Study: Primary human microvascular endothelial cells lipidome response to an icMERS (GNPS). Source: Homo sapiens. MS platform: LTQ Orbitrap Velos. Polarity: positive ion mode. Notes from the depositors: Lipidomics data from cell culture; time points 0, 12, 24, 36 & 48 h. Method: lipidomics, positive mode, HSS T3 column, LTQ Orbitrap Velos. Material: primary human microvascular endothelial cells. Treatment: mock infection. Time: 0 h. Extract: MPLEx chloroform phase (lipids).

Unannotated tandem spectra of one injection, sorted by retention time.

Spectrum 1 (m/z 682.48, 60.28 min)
297.283 433
311.295 999
312.335 290
341.297 357
342.397 287
376.308 252
395.356 360
396.369 473
664.706 711
665.636 305

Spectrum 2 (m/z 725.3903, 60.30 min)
363.369 359
364.280 999
365.311 196
585.515 145
666.376 163
669.485 275
670.529 130
707.624 295
708.574 459
709.359 130

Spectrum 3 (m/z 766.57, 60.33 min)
184.093 37
361.298 238
378.223 140
389.329 49
392.289 78
406.353 999
581.620 23
625.563 98
748.635 206
749.632 21

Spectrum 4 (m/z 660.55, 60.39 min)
269.175 31
287.263 112
339.306 705
361.273 122
625.585 190
642.673 220
643.593 999

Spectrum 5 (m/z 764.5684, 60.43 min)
102.127 698
125.000 28
184.073 999
185.076 233
186.077 84
262.253 26
292.299 40
293.301 36

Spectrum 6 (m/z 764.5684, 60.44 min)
184.068 999
185.075 213
186.069 87
378.325 47
579.553 987
584.725 50
623.599 56
721.528 207
746.712 88
747.775 52

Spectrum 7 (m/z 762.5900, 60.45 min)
184.036 999
185.057 55
292.283 46
294.349 31
577.553 140
621.625 136
638.637 28

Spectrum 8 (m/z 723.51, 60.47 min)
146.981 67
184.072 999
185.076 268
186.077 166
340.003 332
349.347 62
371.045 541
372.048 332
373.041 560
667.480 216

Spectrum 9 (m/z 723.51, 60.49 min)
184.173 198
340.046 107
371.086 190
372.019 113
373.081 249
599.682 69
663.612 90
664.564 317
667.692 209
706.279 999

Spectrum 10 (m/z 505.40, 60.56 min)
137.078 75
151.151 92
193.223 107
365.427 81
421.450 87
449.432 69
469.413 106
486.833 102
487.493 999
488.450 195

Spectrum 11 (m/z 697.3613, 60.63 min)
322.316 38
323.328 999
340.027 363
678.055 28
679.151 58
680.321 897

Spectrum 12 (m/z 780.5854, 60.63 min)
294.357 24
364.277 43
389.391 432
390.351 360
392.302 999
392.990 28
417.367 24
639.607 146
762.609 203

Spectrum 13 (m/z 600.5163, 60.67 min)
309.332 53
355.344 44
383.356 999
384.095 22
411.412 148
439.437 825
582.673 45
583.583 139

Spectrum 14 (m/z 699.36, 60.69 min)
323.390 999
325.382 426
341.034 110
341.907 249
425.422 115
426.328 98
568.750 123
680.378 227
681.737 979
682.402 809

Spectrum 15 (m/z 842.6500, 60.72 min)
184.049 619
185.057 138
186.059 46
655.628 29
657.016 71
657.678 999
719.590 29
783.571 26
824.933 24

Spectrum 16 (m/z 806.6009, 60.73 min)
93.069 90
95.085 117
121.100 108
184.072 276
320.330 97
389.303 999
390.275 157
391.318 94
417.334 872
418.306 210

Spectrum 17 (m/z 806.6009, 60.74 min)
364.317 39
389.435 346
390.327 712
416.399 89
417.402 335
418.339 999
421.370 37
444.446 47
665.633 275
788.694 284

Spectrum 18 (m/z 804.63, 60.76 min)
184.054 809
185.047 157
385.250 313
418.296 165
420.327 999
619.580 118
663.582 101
760.627 529
761.598 544
786.659 197

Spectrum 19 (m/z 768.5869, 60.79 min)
184.068 116
364.208 763
378.247 999
379.328 133
390.280 444
391.298 417
405.357 299
627.570 935
709.540 158
750.604 444

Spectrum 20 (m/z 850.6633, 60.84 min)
184.056 999
185.121 24
255.236 40
311.298 29
480.691 41
667.712 64
709.665 156
790.770 22
791.665 304
832.704 35

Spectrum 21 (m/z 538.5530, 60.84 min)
183.174 95
239.236 999
252.267 37
267.267 887
284.293 92
300.325 42
312.325 43
323.329 67
520.542 250
538.552 349

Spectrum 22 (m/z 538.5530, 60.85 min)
239.258 939
267.276 999
272.305 131
282.296 103
284.313 122
300.351 208
312.354 65
323.345 100
520.616 601
521.598 76

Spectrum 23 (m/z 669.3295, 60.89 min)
283.268 669
284.231 160
295.235 624
312.337 141
339.898 266
612.540 222
613.511 418
650.713 430
651.698 999
652.412 853

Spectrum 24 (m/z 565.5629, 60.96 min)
281.294 271
282.278 970
299.304 449
309.325 261
310.309 999
327.335 420
565.565 57

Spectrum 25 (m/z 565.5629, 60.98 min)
281.314 904
282.234 195
299.314 284
309.346 999
310.315 166
327.352 339
509.204 31
547.584 225
548.563 61

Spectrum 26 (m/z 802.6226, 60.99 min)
184.045 967
185.012 63
414.298 73
509.277 37
617.612 34
661.615 145
679.602 87
759.592 999
784.746 39

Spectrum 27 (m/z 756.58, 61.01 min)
364.287 214
365.312 116
367.332 258
390.278 999
392.332 400
393.290 564
394.278 296
418.301 170
615.616 935
738.611 358

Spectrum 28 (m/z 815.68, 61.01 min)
184.066 999
185.042 261
186.052 78
630.612 158
797.774 239

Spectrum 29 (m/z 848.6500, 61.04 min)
184.070 999
526.395 34
663.729 74
707.666 317
788.732 42
789.747 182
830.773 31

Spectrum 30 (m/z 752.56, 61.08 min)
184.043 122
185.061 65
186.080 45
361.267 158
364.284 175
389.357 70
392.287 616
611.565 79
709.554 999
734.662 160

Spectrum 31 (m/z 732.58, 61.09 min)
184.073 999
314.276 63
339.288 212
340.291 353
341.294 216
365.263 68
367.319 240
368.323 438
369.325 307
591.569 169

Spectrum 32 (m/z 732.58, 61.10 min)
184.065 145
364.277 314
365.299 417
366.298 234
368.345 151
392.331 263
393.327 420
394.333 243
591.611 999
714.659 302

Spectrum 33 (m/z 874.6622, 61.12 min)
184.058 999
564.461 31
688.749 40
689.746 531
733.691 293
814.776 24
815.754 70
856.961 34

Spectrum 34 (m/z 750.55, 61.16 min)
184.041 999
185.060 293
186.106 105
364.373 27
390.425 31
626.698 80
663.553 29
733.801 23

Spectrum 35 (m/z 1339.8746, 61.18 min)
632.791 306
650.637 267
774.744 815
956.802 263
971.629 233
974.590 160
1118.845 467
1136.794 415
1177.708 148
1322.005 999

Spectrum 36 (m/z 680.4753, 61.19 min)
311.355 834
354.260 127
619.618 197
620.585 141
624.415 953
645.554 537
648.674 132
661.846 179
662.640 999
663.563 838

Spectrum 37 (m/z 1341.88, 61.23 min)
748.952 306
774.799 999
775.720 387
999.774 307
1120.878 281
1139.152 204
1161.864 211
1231.569 256
1307.040 208
1323.837 955

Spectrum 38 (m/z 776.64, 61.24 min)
124.999 38
146.981 24
184.073 999
185.076 216
186.077 75
652.598 144

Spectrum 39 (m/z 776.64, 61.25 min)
184.063 562
185.053 140
186.071 41
652.653 999
733.674 24

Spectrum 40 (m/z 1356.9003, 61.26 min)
748.622 773
774.787 308
789.164 746
813.687 999
1114.385 303
1153.799 404
1234.903 390
1322.161 375
1324.742 347
1339.126 318

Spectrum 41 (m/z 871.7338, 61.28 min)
309.386 50
685.780 120
686.676 999
687.609 49
688.713 137
811.810 87
812.650 561
813.669 699
853.797 191
854.877 55

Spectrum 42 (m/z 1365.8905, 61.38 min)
800.717 668
814.951 520
982.825 357
997.850 315
998.879 909
999.809 598
1000.840 487
1161.849 775
1162.849 646
1347.965 999

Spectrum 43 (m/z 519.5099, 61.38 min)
95.085 727
97.100 450
109.101 952
111.116 358
123.116 999
137.132 892
151.147 488
165.163 272
179.179 248
183.137 373

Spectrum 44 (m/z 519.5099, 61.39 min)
337.312 135
351.302 132
365.354 161
379.329 167
393.383 168
407.388 123
421.430 146
435.387 189
449.425 119
501.529 999

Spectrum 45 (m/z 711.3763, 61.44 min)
319.325 254
337.343 999
340.014 261
565.636 71
586.638 24
587.592 66
655.443 74
692.664 78
694.228 828

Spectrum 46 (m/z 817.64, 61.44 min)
184.058 999
185.060 236
186.052 108
632.677 185
799.772 104

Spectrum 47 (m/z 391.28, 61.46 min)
71.087 154
113.104 322
148.978 999
166.969 177
261.063 174
279.101 939
293.296 53
294.268 227
373.300 49

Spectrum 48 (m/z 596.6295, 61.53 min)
550.705 63
560.755 61
578.691 999
579.679 408

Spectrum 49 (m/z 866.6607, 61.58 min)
184.030 999
468.559 114
469.669 35
496.672 24
659.712 28
681.594 516
779.780 20
807.746 45
808.731 63
848.857 54

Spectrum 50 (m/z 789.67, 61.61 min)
184.083 999
185.058 216
186.083 66
770.811 23
771.787 166

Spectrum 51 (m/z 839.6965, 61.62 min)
184.076 999
654.677 179
656.681 61
779.650 118
780.705 397
821.821 294

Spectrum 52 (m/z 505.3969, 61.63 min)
123.079 83
151.087 140
165.114 78
179.216 70
193.181 85
235.289 74
449.432 68
486.674 79
487.546 999
488.593 73

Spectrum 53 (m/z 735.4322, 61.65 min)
184.046 311
321.964 262
361.345 337
379.323 999
592.585 32
593.594 44
594.589 100
716.424 29
717.760 156
718.431 332

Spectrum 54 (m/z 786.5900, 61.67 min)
184.056 881
309.262 222
310.282 202
311.283 38
645.594 999
726.649 30
727.649 48
768.680 46

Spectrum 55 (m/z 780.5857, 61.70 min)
361.300 228
389.325 84
390.357 21
392.348 225
420.343 999
421.042 24
639.626 48
762.667 172

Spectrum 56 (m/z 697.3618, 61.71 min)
323.283 999
339.992 272
566.630 28
641.501 84
678.726 101
680.110 927

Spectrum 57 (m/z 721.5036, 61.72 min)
184.003 999
185.084 143
309.328 42
566.624 36
580.496 118
663.659 40
665.556 72
702.810 53
703.707 150
704.654 171

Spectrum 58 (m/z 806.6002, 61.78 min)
95.085 168
119.085 218
133.101 171
203.179 226
348.361 232
361.272 999
387.288 324
392.291 165
415.319 493
446.338 453

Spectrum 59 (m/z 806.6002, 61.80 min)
361.319 170
387.362 53
392.372 324
415.376 128
420.395 147
446.376 999
447.042 31
665.647 116
788.707 188

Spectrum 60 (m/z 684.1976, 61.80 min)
149.044 311
221.084 449
225.042 274
281.050 190
285.009 189
341.017 999
355.069 567
359.027 690
400.983 169
429.087 275

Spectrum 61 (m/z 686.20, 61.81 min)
149.044 504
221.084 677
341.017 950
342.017 533
343.014 999
355.069 607
357.066 701
359.027 669
361.025 722
431.086 506

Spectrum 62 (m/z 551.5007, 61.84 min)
123.127 123
137.128 103
151.186 69
165.170 59
211.229 83
221.235 126
239.254 999
495.323 775
533.594 125
534.566 87

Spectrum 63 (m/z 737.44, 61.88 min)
322.036 201
324.000 212
361.380 370
362.429 180
363.427 259
379.442 999
380.436 518
381.406 711
719.810 468
720.518 723

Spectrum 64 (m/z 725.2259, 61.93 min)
361.285 324
364.288 918
365.372 581
425.456 200
578.677 210
668.721 262
669.592 353
706.657 416
707.697 999
708.581 419

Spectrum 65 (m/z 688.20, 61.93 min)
149.044 624
221.083 398
223.080 302
225.042 309
283.262 338
342.017 304
343.014 999
344.014 401
345.012 344
361.025 592

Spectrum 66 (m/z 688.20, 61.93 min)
283.271 214
311.348 169
343.045 138
357.084 191
429.140 135
430.167 199
431.107 999
432.155 504
433.101 901
671.628 241

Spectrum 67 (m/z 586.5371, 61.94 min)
264.279 113
313.279 847
313.887 53
468.758 136
523.624 316
530.445 58
551.545 999
567.475 79
568.609 667
569.600 638

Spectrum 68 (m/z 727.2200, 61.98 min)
363.202 235
365.360 169
388.261 462
415.418 228
475.391 583
596.781 201
625.697 233
669.899 270
708.684 206
709.710 999

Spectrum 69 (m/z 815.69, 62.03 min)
184.069 999
185.078 236
186.050 81
630.558 139
797.726 291

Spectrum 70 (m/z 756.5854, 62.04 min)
364.270 740
365.284 290
367.290 63
390.305 247
392.277 999
393.292 275
418.302 52
446.331 85
615.559 87
738.589 295

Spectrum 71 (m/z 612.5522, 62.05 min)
264.262 149
313.277 962
339.304 783
412.427 184
440.513 159
482.528 114
577.489 999
593.590 153
594.664 891
595.518 994

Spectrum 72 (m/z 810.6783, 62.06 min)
184.059 105
627.558 33
630.608 207
648.584 68
668.627 40
669.654 295
750.630 201
751.592 351
752.615 37
792.686 999

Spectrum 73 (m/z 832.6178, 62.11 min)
93.069 126
95.085 133
119.085 168
184.073 534
203.179 128
361.272 679
374.377 162
387.288 999
446.338 235
472.353 317

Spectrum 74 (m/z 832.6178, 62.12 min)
361.301 129
387.325 161
418.348 55
446.391 634
470.439 31
472.386 999
473.047 32
647.654 20
691.686 71
814.738 213

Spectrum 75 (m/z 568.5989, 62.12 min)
97.101 23
111.116 15
267.267 53
268.271 56
296.330 32
300.325 493
312.325 24
328.356 16
550.589 25
568.599 999

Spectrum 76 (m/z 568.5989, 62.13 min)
267.320 999
268.322 982
282.325 222
301.356 824
328.403 325
549.688 236
550.674 890
551.605 306

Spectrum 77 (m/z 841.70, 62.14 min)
184.076 999
185.066 237
186.110 56
655.675 75
656.664 953
782.728 48
783.761 45
823.812 392

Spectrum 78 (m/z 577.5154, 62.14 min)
95.085 642
97.101 329
109.101 515
111.116 159
121.101 235
123.116 285
135.116 228
239.236 148
265.252 207
577.516 999

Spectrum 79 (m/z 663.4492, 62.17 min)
439.201 130
495.263 999
551.326 817
607.388 298
663.451 61

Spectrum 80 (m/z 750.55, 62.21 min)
184.021 999
185.007 175
361.301 61
364.219 209
387.303 96
390.325 297
609.539 146
626.612 97
732.628 141
733.562 51

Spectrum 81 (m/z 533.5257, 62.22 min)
95.085 652
97.101 273
109.101 999
111.116 239
113.059 879
123.080 260
123.116 780
137.095 344
137.132 675
151.147 475

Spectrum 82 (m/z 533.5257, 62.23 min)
267.239 160
281.277 174
295.250 162
309.292 198
323.308 210
337.324 170
351.338 198
365.382 160
393.362 159
515.544 999

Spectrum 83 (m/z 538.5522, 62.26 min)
183.174 72
239.236 999
254.283 159
267.267 896
272.293 138
282.277 68
282.314 91
300.326 104
464.519 101
520.541 462

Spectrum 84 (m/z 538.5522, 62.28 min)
123.148 59
167.163 60
239.262 100
267.302 107
272.342 39
300.350 43
485.542 113
503.544 999
520.701 318
521.578 359

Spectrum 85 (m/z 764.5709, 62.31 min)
184.044 343
465.362 103
467.367 626
491.336 999
493.413 125
575.521 468
579.534 391
729.554 122
746.729 78
747.622 175

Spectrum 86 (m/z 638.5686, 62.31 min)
283.261 136
310.309 999
311.313 913
353.351 352
354.357 356
355.338 207
371.361 606
372.365 689
620.615 404
621.599 122

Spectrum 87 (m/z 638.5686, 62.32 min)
311.365 54
339.340 231
353.411 195
354.434 244
371.459 34
372.453 34
603.607 144
619.864 61
620.725 999
621.622 195

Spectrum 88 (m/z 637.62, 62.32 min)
310.309 999
311.293 37
353.351 293
354.335 168
371.362 417
619.612 80
620.595 42
637.620 38

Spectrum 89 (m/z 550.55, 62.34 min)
137.121 27
211.223 119
221.260 40
239.200 235
267.291 111
494.542 108
495.304 317
518.619 38
532.561 229
533.531 999

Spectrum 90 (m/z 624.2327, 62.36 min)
147.065 119
149.044 334
207.031 212
221.083 999
225.042 546
239.094 296
281.050 303
295.102 374
299.060 190
369.120 118

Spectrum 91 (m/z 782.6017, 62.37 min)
95.085 140
109.101 85
121.100 74
266.283 76
294.314 92
364.259 166
391.319 999
392.290 180
393.334 201
419.350 969

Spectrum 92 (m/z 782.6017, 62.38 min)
364.292 832
390.313 229
391.457 445
392.322 999
393.322 86
419.377 437
446.309 35
470.327 84
641.602 513
764.652 340

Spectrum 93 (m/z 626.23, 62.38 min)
149.044 441
207.032 217
221.083 999
222.084 261
223.080 353
225.042 552
227.038 235
239.094 291
281.050 226
295.102 247

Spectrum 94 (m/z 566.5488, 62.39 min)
300.335 380
310.351 999
310.970 26
328.329 365
510.307 24
548.624 45

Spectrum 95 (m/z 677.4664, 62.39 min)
383.139 35
439.201 125
495.264 21
509.279 192
565.342 999
621.404 247
677.467 21

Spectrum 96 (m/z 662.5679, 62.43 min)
269.246 44
287.259 122
341.348 794
361.303 109
519.462 22
627.597 168
645.587 999

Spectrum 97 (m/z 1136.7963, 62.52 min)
614.737 24
632.683 558
650.650 82
794.804 90
812.754 48
956.827 189
974.309 34
974.932 116
1118.884 999

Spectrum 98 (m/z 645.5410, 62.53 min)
175.147 133
185.132 89
189.163 250
203.179 353
259.241 189
269.225 498
287.236 999
341.303 645
361.272 162
645.538 87

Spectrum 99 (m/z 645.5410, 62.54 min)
189.199 66
203.187 123
245.229 28
259.280 61
269.256 253
287.280 999
341.336 783
343.323 27
361.327 254
627.626 693

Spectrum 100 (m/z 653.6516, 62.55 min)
297.256 48
313.268 45
341.350 74
566.394 60
595.672 59
597.425 860
617.797 42
635.636 557
636.558 185
653.651 999

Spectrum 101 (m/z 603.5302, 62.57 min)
236.241 282
247.226 220
264.300 323
265.265 996
321.302 218
339.319 297
529.497 250
572.615 103
584.588 711
585.605 999

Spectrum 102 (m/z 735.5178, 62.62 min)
184.067 999
185.076 130
322.059 153
361.438 78
379.374 260
675.731 45
679.512 48
716.806 77
717.868 226
718.633 181

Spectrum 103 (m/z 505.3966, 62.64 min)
123.153 88
151.167 86
153.166 40
239.279 40
378.460 62
447.447 76
469.654 80
486.595 93
487.551 999
488.482 60

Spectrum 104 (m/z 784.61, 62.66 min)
184.088 34
365.302 32
391.433 131
392.379 673
393.326 788
394.288 299
421.357 26
643.657 999
765.779 58
766.716 202

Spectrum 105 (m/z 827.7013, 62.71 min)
184.056 999
185.041 32
686.732 197
809.801 207

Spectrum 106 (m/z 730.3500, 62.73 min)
184.118 60
309.374 125
339.314 192
364.309 609
392.316 999
418.355 66
589.704 63
711.869 300
712.737 432
713.592 104

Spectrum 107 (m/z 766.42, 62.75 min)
102.127 122
164.007 66
184.073 959
236.236 71
264.268 198
294.314 999
295.317 996
296.318 90
625.505 93
723.525 114

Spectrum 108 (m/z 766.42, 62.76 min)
294.299 725
295.304 672
581.631 275
586.607 303
625.634 999
641.703 308
723.549 229
747.837 209
748.729 603
749.659 466

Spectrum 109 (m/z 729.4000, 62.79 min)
333.408 56
341.994 159
343.178 91
344.039 85
351.375 237
352.372 397
353.406 648
711.113 212
712.166 999
712.815 77

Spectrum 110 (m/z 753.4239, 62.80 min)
364.294 351
365.307 280
390.289 267
392.302 834
393.351 704
612.631 588
696.632 337
697.586 381
735.733 999
736.540 291

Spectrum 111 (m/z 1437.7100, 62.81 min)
576.423 285
824.843 320
826.771 999
842.711 715
868.724 317
869.685 349
887.612 483
1111.946 401
1409.804 306
1420.200 267

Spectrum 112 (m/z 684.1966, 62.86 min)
149.044 302
221.083 467
225.042 273
281.050 187
285.008 204
341.016 999
355.068 554
359.027 680
400.982 159
429.086 257

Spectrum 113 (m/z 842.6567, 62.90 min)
184.068 999
185.064 138
657.810 38
658.687 321
800.774 32
825.889 59

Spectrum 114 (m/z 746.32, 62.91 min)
184.034 597
364.262 36
378.260 31
379.299 32
392.355 23
393.348 28
604.808 71
605.643 999
727.730 104
728.787 75

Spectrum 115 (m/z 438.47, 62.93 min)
327.117 42
383.132 999
420.461 66
421.345 55

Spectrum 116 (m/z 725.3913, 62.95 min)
333.327 279
340.030 237
351.360 999
706.625 36
708.301 605

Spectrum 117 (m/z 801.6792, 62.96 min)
184.084 999
659.773 28
660.740 189
783.806 185

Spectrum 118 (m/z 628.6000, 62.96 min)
250.252 109
262.252 999
264.267 146
280.262 201
282.278 28
610.590 46
628.600 84
